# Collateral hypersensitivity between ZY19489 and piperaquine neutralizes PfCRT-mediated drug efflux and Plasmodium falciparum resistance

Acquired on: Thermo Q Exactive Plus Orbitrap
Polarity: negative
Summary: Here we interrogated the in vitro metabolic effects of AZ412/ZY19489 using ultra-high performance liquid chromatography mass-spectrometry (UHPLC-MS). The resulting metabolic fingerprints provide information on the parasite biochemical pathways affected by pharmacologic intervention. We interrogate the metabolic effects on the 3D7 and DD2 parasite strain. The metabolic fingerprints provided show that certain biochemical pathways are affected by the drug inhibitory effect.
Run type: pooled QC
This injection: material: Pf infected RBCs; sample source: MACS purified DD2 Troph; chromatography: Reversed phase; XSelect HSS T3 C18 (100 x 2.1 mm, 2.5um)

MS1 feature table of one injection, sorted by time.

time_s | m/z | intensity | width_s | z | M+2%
1122 | 476.226 | 7.4e4 | 6 | - | -
1123 | 606.366 | 2.9e5 | 5 | 1 | -
1123 | 307.166 | 2.6e5 | 5 | 1 | -
1123 | 432.219 | 1.5e5 | 6 | - | -
1123 | 551.334 | 1.3e5 | 4 | - | -
1123 | 526.386 | 1.0e5 | 8 | - | -
1123 | 345.129 | 1.0e5 | 5 | - | -
1123 | 537.307 | 9.7e4 | 3 | - | -
1123 | 581.418 | 9.3e4 | 5 | - | -
1123 | 475.230 | 7.4e4 | 7 | - | -
1123 | 567.402 | 6.5e4 | 5 | - | -
1123 | 344.135 | 6.4e4 | 5 | - | -
1123 | 403.231 | 3.6e5 | 6 | 1 | 34
1123 | 406.243 | 1.1e5 | 7 | - | -
1123 | 298.211 | 9.9e4 | 6 | - | -
1123 | 359.227 | 7.0e4 | 14 | - | -
1124 | 534.308 | 1.7e5 | 6 | 1 | -
1125 | 343.132 | 3.5e5 | 5 | - | -
1125 | 267.160 | 1.8e5 | 5 | 1 | -
1125 | 374.217 | 1.4e5 | 8 | - | -
1125 | 428.314 | 1.1e5 | 9 | - | -
1125 | 331.224 | 7.5e4 | 25 | - | -
1125 | 367.297 | 5.7e5 | 7 | 1 | -
1125 | 298.275 | 3.8e5 | 7 | - | -
1125 | 415.355 | 1.9e5 | 7 | 1 | -
1125 | 326.162 | 1.1e5 | 23 | - | -
1125 | 298.196 | 7.8e4 | 4 | - | -
1125 | 294.244 | 7.4e4 | 8 | - | -
1126 | 352.213 | 3.3e5 | 7 | 1 | -
1126 | 425.339 | 2.9e5 | 7 | 1 | -
1126 | 355.297 | 8.0e4 | 30 | - | -
1126 | 410.219 | 7.3e4 | 48 | - | -
1126 | 369.240 | 5.3e5 | 6 | 1 | -
1126 | 295.240 | 1.2e5 | 5 | - | -
1127 | 354.193 | 3.3e5 | 6 | 1 | -
1127 | 321.182 | 1.5e5 | 6 | - | -
1128 | 337.287 | 2.2e5 | 6 | 1 | -
1128 | 409.344 | 1.2e5 | 11 | 1 | -
1128 | 319.216 | 9.1e4 | 6 | - | -
1128 | 368.172 | 9.0e4 | 11 | - | -
1128 | 266.104 | 8.3e4 | 6 | - | -
1128 | 305.159 | 6.9e4 | 5 | - | -
1128 | 469.365 | 3.0e5 | 9 | - | -
1128 | 342.193 | 2.5e5 | 27 | 1 | -
1128 | 344.208 | 1.6e5 | 59 | 1 | -
1128 | 332.164 | 1.2e5 | 19 | - | -
1128 | 254.213 | 1.1e5 | 5 | - | -
1129 | 277.145 | 9.7e4 | 5 | - | -
1129 | 362.181 | 9.6e4 | 7 | - | -
1129 | 320.164 | 6.9e4 | 6 | - | -
1129 | 363.193 | 6.5e4 | 7 | - | -
1129 | 509.360 | 2.2e5 | 7 | 1 | -
1129 | 396.218 | 1.9e5 | 5 | - | -
1129 | 395.222 | 1.4e5 | 5 | - | -
1129 | 347.205 | 1.0e5 | 6 | - | -
1130 | 347.211 | 9.9e4 | 11 | - | -
1130 | 320.182 | 8.8e4 | 5 | - | -
1130 | 470.369 | 8.7e4 | 8 | - | -
1130 | 339.145 | 7.8e4 | 4 | - | -
1130 | 429.334 | 6.3e4 | 8 | - | -
1131 | 362.198 | 5.3e5 | 6 | 1 | -
1131 | 255.172 | 1.9e5 | 9 | 1 | -
1131 | 346.166 | 1.1e5 | 8 | - | -
1131 | 369.313 | 8.8e4 | 8 | - | -
1131 | 404.281 | 8.8e4 | 9 | - | -
1131 | 267.208 | 3.8e5 | 6 | 1 | -
1133 | 284.151 | 4.5e5 | 5 | 1 | -
1133 | 294.208 | 2.2e5 | 6 | 1 | 89
1133 | 299.198 | 1.5e5 | 12 | - | -
1133 | 295.156 | 1.3e5 | 6 | - | -
1133 | 269.187 | 1.2e5 | 10 | - | -
1133 | 312.229 | 8.8e4 | 6 | - | -
1133 | 372.251 | 7.7e4 | 7 | - | -
1133 | 330.193 | 2.6e5 | 11 | 1 | -
1133 | 428.350 | 1.9e5 | 6 | 1 | -
1133 | 278.140 | 1.8e5 | 5 | - | -
1133 | 327.266 | 1.5e5 | 8 | - | -
1133 | 334.167 | 1.3e5 | 6 | - | -
1133 | 269.140 | 1.0e5 | 5 | - | -
1134 | 253.145 | 5.5e5 | 11 | - | -
1134 | 335.198 | 2.3e5 | 5 | 1 | -
1134 | 264.161 | 2.1e5 | 12 | - | -
1134 | 352.286 | 9.9e4 | 5 | - | -
1134 | 337.177 | 8.5e4 | 6 | - | -
1134 | 291.208 | 7.7e4 | 7 | - | -
1135 | 336.182 | 1.8e5 | 26 | - | -
1135 | 343.224 | 1.3e5 | 48 | - | -
1135 | 522.355 | 1.0e5 | 10 | - | -
1135 | 354.302 | 1.0e5 | 9 | - | -
1135 | 394.976 | 9.7e4 | 4 | - | -
1135 | 305.187 | 9.3e4 | 13 | - | -
1135 | 353.050 | 2.5e5 | 5 | 1 | -
1135 | 291.172 | 1.6e5 | 6 | - | -
1135 | 338.271 | 1.4e5 | 7 | - | -
1135 | 448.327 | 6.7e4 | 4 | - | -
1136 | 282.148 | 1.7e5 | 5 | - | -
1136 | 325.177 | 1.3e5 | 8 | - | -
1136 | 473.324 | 8.8e4 | 6 | - | -
1137 | 252.161 | 4.2e5 | 33 | 1 | -
1137 | 292.177 | 2.8e5 | 6 | 1 | -
1137 | 536.371 | 1.6e5 | 6 | 1 | -
1137 | 360.182 | 1.3e5 | 7 | - | -
1137 | 329.282 | 9.7e4 | 6 | - | -
1137 | 372.203 | 8.8e4 | 20 | - | -
1137 | 538.386 | 8.3e4 | 6 | - | -
1137 | 329.170 | 8.1e4 | 5 | - | -
1137 | 451.318 | 7.6e4 | 8 | - | -
1137 | 360.201 | 7.3e4 | 8 | - | -
1137 | 309.171 | 7.3e4 | 13 | - | -
1137 | 344.172 | 6.9e4 | 6 | - | -
1137 | 294.219 | 6.9e4 | 5 | - | -
1137 | 470.324 | 6.4e4 | 3 | - | -
1138 | 345.189 | 5.7e5 | 5 | 1 | 27
1138 | 487.339 | 2.3e5 | 4 | 1 | -
1138 | 481.329 | 2.1e5 | 4 | 1 | -
1138 | 272.151 | 1.9e5 | 6 | - | -
1138 | 537.355 | 1.8e5 | 5 | 1 | -
1138 | 322.164 | 1.7e5 | 4 | - | -
1138 | 313.222 | 1.4e5 | 12 | - | -
1138 | 521.360 | 1.4e5 | 5 | - | -
1138 | 539.371 | 1.3e5 | 6 | - | -
1138 | 484.340 | 1.2e5 | 4 | - | -
1138 | 543.365 | 9.3e4 | 6 | - | -
1138 | 374.178 | 8.7e4 | 5 | - | -
1138 | 553.386 | 7.8e4 | 4 | - | -
1138 | 344.193 | 6.9e4 | 4 | - | -
1138 | 373.181 | 6.5e4 | 3 | - | -
1138 | 326.217 | 6.4e4 | 13 | - | -
1138 | 341.986 | 1.9e5 | 5 | - | -
1138 | 523.376 | 1.6e5 | 5 | - | -
1138 | 937.242 | 1.5e5 | 7 | 1 | -
1138 | 366.193 | 1.3e5 | 29 | - | -
1138 | 386.218 | 8.2e4 | 22 | - | -
1138 | 254.213 | 7.3e4 | 6 | - | -
1138 | 551.371 | 6.7e4 | 7 | - | -
1138 | 373.141 | 6.5e4 | 4 | - | -
1139 | 280.156 | 2.6e5 | 13 | - | -
1139 | 430.204 | 1.5e5 | 6 | - | -
1139 | 607.397 | 9.8e4 | 5 | - | -
1139 | 254.148 | 9.0e4 | 10 | - | -
1139 | 371.292 | 8.7e4 | 15 | - | -
1139 | 359.170 | 8.5e4 | 5 | - | -
1139 | 498.355 | 7.5e4 | 4 | - | -
1139 | 473.214 | 6.8e4 | 5 | - | -
1139 | 430.224 | 6.4e4 | 7 | - | -
1139 | 341.209 | 3.7e5 | 7 | 1 | -
1139 | 360.293 | 8.9e4 | 12 | - | -
1139 | 519.344 | 7.3e4 | 3 | - | -
1140 | 388.271 | 6.9e4 | 5 | - | -
1140 | 257.187 | 4.9e5 | 6 | 1 | -
1140 | 401.215 | 4.4e5 | 6 | 1 | 36
1140 | 392.209 | 2.0e5 | 6 | 1 | -
1140 | 580.470 | 2.0e5 | 5 | 1 | -
1140 | 329.191 | 1.6e5 | 6 | - | -
1140 | 429.207 | 1.2e5 | 6 | - | -
1140 | 416.227 | 1.1e5 | 8 | - | -
1140 | 593.381 | 9.4e4 | 5 | - | -
1140 | 636.497 | 8.7e4 | 5 | - | -
1140 | 554.381 | 8.0e4 | 5 | - | -
1140 | 314.153 | 7.7e4 | 5 | - | -
1140 | 592.397 | 6.6e4 | 6 | - | -
1140 | 595.397 | 6.4e4 | 11 | - | -
1141 | 325.214 | 3.2e5 | 19 | - | -
1141 | 310.167 | 2.6e5 | 39 | 1 | -
1141 | 281.187 | 2.4e5 | 15 | - | -
1141 | 331.180 | 2.0e5 | 12 | - | -
1141 | 293.164 | 1.9e5 | 5 | - | -
1141 | 566.454 | 1.3e5 | 5 | 1 | -
1141 | 316.177 | 9.6e4 | 9 | - | -
1141 | 420.276 | 8.8e4 | 3 | - | -
1141 | 540.402 | 7.4e4 | 7 | - | -
1142 | 385.308 | 6.3e5 | 7 | 1 | -
1142 | 301.213 | 5.1e5 | 5 | 1 | -
1142 | 935.226 | 2.6e5 | 5 | 1 | -
1142 | 412.271 | 2.1e5 | 10 | 1 | -
1142 | 271.203 | 1.3e5 | 18 | - | -
1142 | 376.177 | 1.3e5 | 6 | - | -
1142 | 292.156 | 1.2e5 | 48 | - | -
1142 | 383.292 | 1.2e5 | 6 | - | -
1142 | 277.169 | 9.6e4 | 5 | - | -
1142 | 297.183 | 6.8e4 | 9 | - | -
1142 | 384.312 | 6.7e4 | 6 | - | -
1142 | 335.211 | 3.8e5 | 6 | - | -
1142 | 318.905 | 3.1e5 | 5 | - | -
1142 | 316.908 | 2.5e5 | 5 | - | -
1142 | 320.902 | 1.6e5 | 5 | - | -
1142 | 277.192 | 1.3e5 | 13 | - | -
1142 | 372.276 | 1.1e5 | 6 | - | -
1142 | 337.208 | 1.1e5 | 6 | - | -
1142 | 427.354 | 1.0e5 | 10 | - | -
1142 | 441.334 | 8.7e4 | 6 | - | -
1142 | 346.179 | 8.1e4 | 6 | - | -
1142 | 467.109 | 7.8e4 | 6 | - | -
1142 | 434.311 | 7.3e4 | 9 | - | -
1142 | 342.265 | 7.1e4 | 5 | - | -
1143 | 299.234 | 4.4e5 | 6 | 1 | -
1143 | 370.224 | 4.2e5 | 6 | 1 | -
1143 | 308.187 | 3.3e5 | 27 | 1 | -
1143 | 429.297 | 2.1e5 | 5 | 1 | -
1143 | 406.243 | 9.7e4 | 10 | - | -
